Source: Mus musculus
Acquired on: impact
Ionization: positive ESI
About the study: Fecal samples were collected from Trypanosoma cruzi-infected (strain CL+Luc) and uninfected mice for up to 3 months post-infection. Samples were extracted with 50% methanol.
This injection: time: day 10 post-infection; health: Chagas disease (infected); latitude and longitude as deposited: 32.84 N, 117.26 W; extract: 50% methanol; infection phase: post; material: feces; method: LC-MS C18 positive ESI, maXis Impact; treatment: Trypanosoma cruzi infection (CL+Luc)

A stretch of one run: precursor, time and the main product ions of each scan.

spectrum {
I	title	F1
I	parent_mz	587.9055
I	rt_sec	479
mz 117.096 relInt 113
mz 131.075 relInt 275
mz 133.089 relInt 103
mz 175.136 relInt 103
mz 389.253 relInt 104
mz 554.373 relInt 1000
mz 554.873 relInt 586
mz 555.373 relInt 274
mz 584.383 relInt 180
mz 584.879 relInt 126
}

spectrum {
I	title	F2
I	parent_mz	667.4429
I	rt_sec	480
mz 117.096 relInt 658
mz 131.075 relInt 422
mz 175.138 relInt 480
mz 634.414 relInt 665
mz 634.922 relInt 340
mz 663.921 relInt 446
mz 664.417 relInt 1000
mz 664.913 relInt 557
mz 665.434 relInt 569
mz 665.493 relInt 554
}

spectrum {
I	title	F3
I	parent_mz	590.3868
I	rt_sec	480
mz 117.096 relInt 56
mz 131.074 relInt 111
mz 175.136 relInt 53
mz 255.162 relInt 32
mz 554.373 relInt 489
mz 554.873 relInt 278
mz 555.382 relInt 113
mz 555.871 relInt 34
mz 587.399 relInt 37
mz 590.384 relInt 1000
}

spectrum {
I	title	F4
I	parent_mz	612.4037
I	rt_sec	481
mz 117.096 relInt 45
mz 131.074 relInt 33
mz 157.126 relInt 30
mz 175.137 relInt 46
mz 447.262 relInt 22
mz 552.030 relInt 29
mz 576.385 relInt 25
mz 576.892 relInt 29
mz 583.397 relInt 40
mz 612.399 relInt 1000
}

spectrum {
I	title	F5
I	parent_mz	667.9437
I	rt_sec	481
mz 117.096 relInt 1000
mz 131.075 relInt 947
mz 175.138 relInt 415
mz 189.114 relInt 316
mz 634.416 relInt 696
mz 634.908 relInt 674
mz 664.425 relInt 921
mz 664.926 relInt 753
mz 665.427 relInt 348
mz 665.489 relInt 640
}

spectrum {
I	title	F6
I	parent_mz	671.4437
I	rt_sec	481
mz 117.095 relInt 102
mz 131.075 relInt 132
mz 133.091 relInt 56
mz 175.135 relInt 96
mz 634.415 relInt 220
mz 634.913 relInt 93
mz 635.411 relInt 56
mz 667.918 relInt 110
mz 668.418 relInt 59
mz 671.444 relInt 1000
}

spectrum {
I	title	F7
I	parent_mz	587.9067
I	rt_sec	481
mz 117.095 relInt 99
mz 131.074 relInt 206
mz 133.090 relInt 122
mz 175.136 relInt 179
mz 389.249 relInt 118
mz 554.375 relInt 1000
mz 554.874 relInt 559
mz 555.376 relInt 248
mz 584.368 relInt 96
mz 584.877 relInt 145
}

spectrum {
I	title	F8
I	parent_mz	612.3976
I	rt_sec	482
mz 117.060 relInt 16
mz 117.095 relInt 41
mz 175.137 relInt 28
mz 233.178 relInt 15
mz 279.235 relInt 21
mz 389.215 relInt 17
mz 505.298 relInt 18
mz 583.394 relInt 44
mz 583.898 relInt 33
mz 612.397 relInt 1000
}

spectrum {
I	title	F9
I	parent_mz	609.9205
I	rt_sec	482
mz 117.095 relInt 780
mz 131.073 relInt 362
mz 175.136 relInt 495
mz 279.234 relInt 461
mz 389.210 relInt 531
mz 447.264 relInt 489
mz 583.393 relInt 1000
mz 583.894 relInt 743
mz 584.400 relInt 414
mz 607.404 relInt 449
}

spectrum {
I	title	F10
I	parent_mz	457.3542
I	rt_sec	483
mz 123.122 relInt 49
mz 133.097 relInt 56
mz 149.136 relInt 49
mz 162.028 relInt 71
mz 165.095 relInt 367
mz 166.100 relInt 75
mz 189.170 relInt 54
mz 205.124 relInt 72
mz 457.350 relInt 1000
}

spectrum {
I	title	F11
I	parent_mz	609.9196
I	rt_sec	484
mz 117.059 relInt 636
mz 117.095 relInt 1000
mz 157.126 relInt 386
mz 175.137 relInt 433
mz 389.214 relInt 432
mz 389.252 relInt 521
mz 447.262 relInt 533
mz 563.343 relInt 406
mz 583.393 relInt 859
mz 583.896 relInt 700
}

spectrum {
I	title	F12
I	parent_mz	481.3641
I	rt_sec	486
mz 135.119 relInt 29
mz 165.096 relInt 44
mz 321.280 relInt 32
mz 395.300 relInt 43
mz 399.324 relInt 61
mz 451.351 relInt 45
mz 478.298 relInt 29
mz 479.255 relInt 68
mz 479.314 relInt 671
mz 481.369 relInt 1000
}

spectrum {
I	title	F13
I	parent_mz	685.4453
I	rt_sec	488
mz 103.043 relInt 19
mz 117.095 relInt 75
mz 131.075 relInt 18
mz 157.107 relInt 21
mz 175.136 relInt 47
mz 186.128 relInt 19
mz 389.255 relInt 21
mz 651.394 relInt 23
mz 656.436 relInt 19
mz 685.444 relInt 1000
}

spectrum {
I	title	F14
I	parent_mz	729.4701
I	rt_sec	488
mz 117.095 relInt 56
mz 157.108 relInt 34
mz 175.136 relInt 51
mz 233.178 relInt 27
mz 313.203 relInt 21
mz 389.251 relInt 22
mz 391.198 relInt 23
mz 623.367 relInt 23
mz 681.396 relInt 31
mz 729.469 relInt 1000
}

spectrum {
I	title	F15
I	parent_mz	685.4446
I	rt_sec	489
mz 103.043 relInt 22
mz 117.095 relInt 55
mz 175.135 relInt 35
mz 389.250 relInt 22
mz 419.227 relInt 25
mz 535.308 relInt 30
mz 593.350 relInt 23
mz 651.391 relInt 27
mz 656.443 relInt 22
mz 685.444 relInt 1000
}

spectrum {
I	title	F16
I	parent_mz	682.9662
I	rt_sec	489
mz 117.095 relInt 971
mz 175.136 relInt 1000
mz 233.178 relInt 433
mz 389.253 relInt 426
mz 419.228 relInt 403
mz 447.292 relInt 374
mz 477.267 relInt 375
mz 593.354 relInt 526
mz 656.441 relInt 399
mz 679.451 relInt 507
}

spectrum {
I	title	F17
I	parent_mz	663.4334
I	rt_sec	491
mz 117.095 relInt 41
mz 175.137 relInt 30
mz 186.128 relInt 21
mz 375.203 relInt 18
mz 389.250 relInt 19
mz 433.242 relInt 22
mz 491.284 relInt 23
mz 549.327 relInt 26
mz 661.464 relInt 41
mz 663.432 relInt 1000
}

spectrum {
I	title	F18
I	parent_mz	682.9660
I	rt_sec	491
mz 117.095 relInt 1000
mz 175.138 relInt 729
mz 233.178 relInt 414
mz 389.256 relInt 440
mz 477.266 relInt 376
mz 535.310 relInt 351
mz 593.350 relInt 425
mz 651.393 relInt 361
mz 679.458 relInt 962
mz 679.966 relInt 496
}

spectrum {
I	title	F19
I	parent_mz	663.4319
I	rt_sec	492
mz 103.043 relInt 21
mz 117.096 relInt 40
mz 175.137 relInt 24
mz 233.179 relInt 21
mz 375.201 relInt 26
mz 433.242 relInt 23
mz 491.287 relInt 34
mz 607.371 relInt 18
mz 661.460 relInt 38
mz 663.432 relInt 1000
}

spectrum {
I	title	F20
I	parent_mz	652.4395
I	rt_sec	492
mz 103.043 relInt 527
mz 117.096 relInt 870
mz 375.202 relInt 562
mz 491.286 relInt 512
mz 549.322 relInt 714
mz 607.369 relInt 682
mz 619.400 relInt 646
mz 648.905 relInt 581
mz 649.421 relInt 1000
mz 649.927 relInt 577
}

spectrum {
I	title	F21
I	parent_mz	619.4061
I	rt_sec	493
mz 117.094 relInt 65
mz 131.073 relInt 101
mz 279.236 relInt 129
mz 337.239 relInt 326
mz 447.295 relInt 52
mz 583.397 relInt 365
mz 583.902 relInt 217
mz 584.398 relInt 89
mz 617.443 relInt 51
mz 619.406 relInt 1000
}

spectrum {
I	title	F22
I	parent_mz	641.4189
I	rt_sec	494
mz 117.095 relInt 43
mz 157.125 relInt 19
mz 175.137 relInt 49
mz 233.180 relInt 21
mz 447.259 relInt 18
mz 581.730 relInt 18
mz 612.419 relInt 31
mz 612.911 relInt 17
mz 621.383 relInt 18
mz 641.420 relInt 1000
}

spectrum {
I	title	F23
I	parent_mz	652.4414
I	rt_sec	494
mz 99.084 relInt 569
mz 117.095 relInt 639
mz 175.138 relInt 534
mz 433.243 relInt 518
mz 549.326 relInt 530
mz 607.370 relInt 732
mz 649.408 relInt 808
mz 649.917 relInt 672
mz 650.077 relInt 627
mz 650.422 relInt 1000
}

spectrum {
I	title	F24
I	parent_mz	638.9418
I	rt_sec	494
mz 117.059 relInt 320
mz 117.095 relInt 1000
mz 175.135 relInt 552
mz 233.177 relInt 343
mz 389.220 relInt 311
mz 447.259 relInt 334
mz 505.298 relInt 255
mz 612.419 relInt 503
mz 612.921 relInt 354
mz 635.412 relInt 252
}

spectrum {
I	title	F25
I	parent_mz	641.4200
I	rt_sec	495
mz 117.059 relInt 23
mz 117.095 relInt 50
mz 175.136 relInt 24
mz 389.220 relInt 29
mz 389.254 relInt 23
mz 447.256 relInt 26
mz 563.346 relInt 24
mz 612.414 relInt 39
mz 612.914 relInt 28
mz 641.419 relInt 1000
}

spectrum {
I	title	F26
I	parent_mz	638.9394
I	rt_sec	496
mz 117.059 relInt 464
mz 117.095 relInt 1000
mz 157.126 relInt 467
mz 175.136 relInt 973
mz 389.225 relInt 484
mz 447.259 relInt 528
mz 505.299 relInt 629
mz 612.413 relInt 990
mz 635.426 relInt 767
mz 635.932 relInt 694
}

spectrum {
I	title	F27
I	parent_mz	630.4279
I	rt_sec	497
mz 117.059 relInt 730
mz 117.094 relInt 1000
mz 175.137 relInt 676
mz 389.218 relInt 668
mz 447.258 relInt 997
mz 505.296 relInt 785
mz 621.393 relInt 670
mz 626.906 relInt 631
mz 627.403 relInt 938
mz 627.458 relInt 727
}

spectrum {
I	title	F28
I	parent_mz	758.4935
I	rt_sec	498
mz 103.043 relInt 28
mz 117.095 relInt 71
mz 157.109 relInt 27
mz 175.137 relInt 62
mz 186.128 relInt 45
mz 233.177 relInt 33
mz 447.289 relInt 31
mz 681.409 relInt 31
mz 739.444 relInt 36
mz 758.493 relInt 1000
}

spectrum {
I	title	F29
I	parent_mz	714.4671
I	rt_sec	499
mz 117.095 relInt 50
mz 175.136 relInt 32
mz 233.178 relInt 19
mz 389.253 relInt 29
mz 419.224 relInt 18
mz 505.335 relInt 19
mz 535.312 relInt 18
mz 593.352 relInt 23
mz 709.432 relInt 25
mz 714.466 relInt 1000
}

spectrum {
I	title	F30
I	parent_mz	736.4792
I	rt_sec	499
mz 103.043 relInt 24
mz 117.095 relInt 61
mz 157.108 relInt 25
mz 175.138 relInt 43
mz 233.178 relInt 27
mz 389.254 relInt 22
mz 521.295 relInt 23
mz 579.331 relInt 22
mz 695.418 relInt 26
mz 736.480 relInt 1000
}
